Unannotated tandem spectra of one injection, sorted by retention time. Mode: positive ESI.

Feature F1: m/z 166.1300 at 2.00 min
# Low abundance
81.062, 95.076, 115.058, 96.084
# Less abundant
80.055, 122.101, 93.063, 79.059
# Abundant
94.069, 108.085

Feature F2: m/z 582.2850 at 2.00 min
# Low abundance
182.124, 131.090, 363.207, 145.107, 108.084, 143.093, 91.059
# Less abundant
198.045, 408.232
# Abundant
407.231

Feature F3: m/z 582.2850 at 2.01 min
# Low abundance
182.123, 363.206, 136.117, 217.127, 91.059, 157.106, 181.106
# Less abundant
198.044, 408.234
# Abundant
407.232

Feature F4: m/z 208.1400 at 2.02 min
# Less abundant
95.077, 124.115, 80.053, 148.116
# Abundant
166.129, 94.070, 108.085, 122.102, 96.085, 123.109

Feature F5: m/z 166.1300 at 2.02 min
# Low abundance
153.076, 115.059
# Less abundant
122.102, 79.055, 80.054, 95.077, 93.061, 164.071
# Abundant
94.069, 108.085

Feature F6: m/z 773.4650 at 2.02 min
# Low abundance
534.403, 84.048, 186.139, 86.099
# Less abundant
136.081, 226.127, 115.091, 70.070
# Abundant
185.135, 140.113

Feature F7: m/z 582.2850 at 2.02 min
# Low abundance
164.114, 119.091, 162.094, 145.109, 183.127
# Less abundant
198.045, 91.057, 182.123, 408.238
# Abundant
407.232

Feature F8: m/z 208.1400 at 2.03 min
# Less abundant
96.085, 123.109, 124.116, 107.055, 80.054
# Abundant
94.070, 122.101, 108.085, 166.130, 95.077

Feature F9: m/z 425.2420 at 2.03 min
# Less abundant
91.057, 67.057, 207.069, 208.986, 407.239, 407.223, 218.134, 81.073, 143.091
# Abundant
425.245

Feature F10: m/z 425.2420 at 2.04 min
# Less abundant
206.135, 259.112, 242.081, 407.223, 241.093, 187.149, 129.073, 205.081, 326.087
# Abundant
425.241

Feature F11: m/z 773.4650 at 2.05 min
# Low abundance
84.048, 186.139, 86.101, 102.059
# Less abundant
140.112, 226.126, 136.081, 70.070, 115.092
# Abundant
185.135

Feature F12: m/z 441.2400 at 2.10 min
# Low abundance
293.110, 275.138, 379.219, 131.091, 155.088, 249.083, 423.227, 261.121, 329.181
# Abundant
441.237

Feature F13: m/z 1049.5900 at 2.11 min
# Less abundant
799.450, 278.124, 449.188, 136.081, 368.305, 424.329, 452.336, 202.086, 295.290
# Abundant
212.245

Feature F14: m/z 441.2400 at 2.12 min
# Low abundance
293.109, 159.092, 279.233, 91.059, 275.099, 275.139, 112.078, 165.062, 141.076
# Abundant
441.239

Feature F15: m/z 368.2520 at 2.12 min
# Less abundant
143.091, 141.076
# Abundant
129.074, 91.058, 105.073, 155.090, 117.073, 131.091, 167.093, 128.067

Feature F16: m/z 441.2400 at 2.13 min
# Low abundance
157.111, 131.086, 170.086, 181.106, 118.044, 120.053, 347.834, 97.035
# Less abundant
199.218
# Abundant
441.239

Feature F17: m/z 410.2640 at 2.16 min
# Less abundant
291.200, 410.264, 349.260, 338.866, 91.059, 252.960, 70.069
# Abundant
348.260, 309.215, 142.052

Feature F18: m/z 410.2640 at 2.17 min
# Low abundance
83.060, 105.070
# Less abundant
142.052, 410.268, 349.269, 98.064, 182.094, 184.953
# Abundant
348.261, 309.213

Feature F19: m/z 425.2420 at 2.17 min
# Low abundance
91.059, 79.057, 170.119, 192.105, 119.087, 333.107, 178.146, 246.127
# Less abundant
259.102
# Abundant
425.241

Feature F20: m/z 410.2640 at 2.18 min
# Low abundance
84.095, 129.076
# Less abundant
309.213, 338.865, 410.263, 291.200, 349.265, 91.055, 118.071
# Abundant
348.263

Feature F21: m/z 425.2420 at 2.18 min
# Low abundance
131.094
# Less abundant
259.107, 407.235, 229.065, 118.094, 98.067, 93.086, 106.050, 382.325
# Abundant
425.239

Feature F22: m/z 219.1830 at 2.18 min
# Less abundant
145.107, 129.074, 121.107, 219.182, 131.091
# Abundant
203.151, 105.074, 119.091, 91.059, 133.106

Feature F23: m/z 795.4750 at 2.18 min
# Low abundance
578.431, 84.048, 186.137
# Less abundant
226.127, 115.091, 136.081, 70.070, 410.265
# Abundant
185.135, 140.113

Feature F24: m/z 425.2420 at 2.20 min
# Low abundance
119.090, 256.122, 129.067, 91.058, 143.089
# Less abundant
259.104, 215.075, 95.089, 149.058
# Abundant
425.240

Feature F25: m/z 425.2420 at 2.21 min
# Low abundance
259.142, 133.107, 279.155, 91.058, 105.077, 247.134, 314.188
# Less abundant
259.108, 149.061
# Abundant
425.243

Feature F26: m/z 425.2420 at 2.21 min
# Low abundance
160.040, 215.130, 313.184, 245.125, 407.231, 154.084, 119.090
# Less abundant
151.044
# Abundant
425.242, 259.103

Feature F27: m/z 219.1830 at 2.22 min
# Less abundant
79.059, 115.059, 131.092
# Abundant
119.091, 105.076, 91.058, 133.104, 121.106, 145.107, 128.067

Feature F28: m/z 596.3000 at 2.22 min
# Low abundance
135.050, 136.117, 143.092
# Less abundant
182.124, 408.232, 169.107, 119.089, 363.199
# Abundant
407.233, 212.059

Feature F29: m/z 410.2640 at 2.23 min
# Less abundant
348.267, 306.094, 356.869, 340.848, 95.089, 142.050, 107.052, 338.863, 129.079
# Abundant
305.085

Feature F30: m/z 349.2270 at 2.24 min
# Less abundant
169.105
# Abundant
167.092, 155.091, 129.075, 181.109, 91.058, 143.089, 128.069, 165.076, 141.074
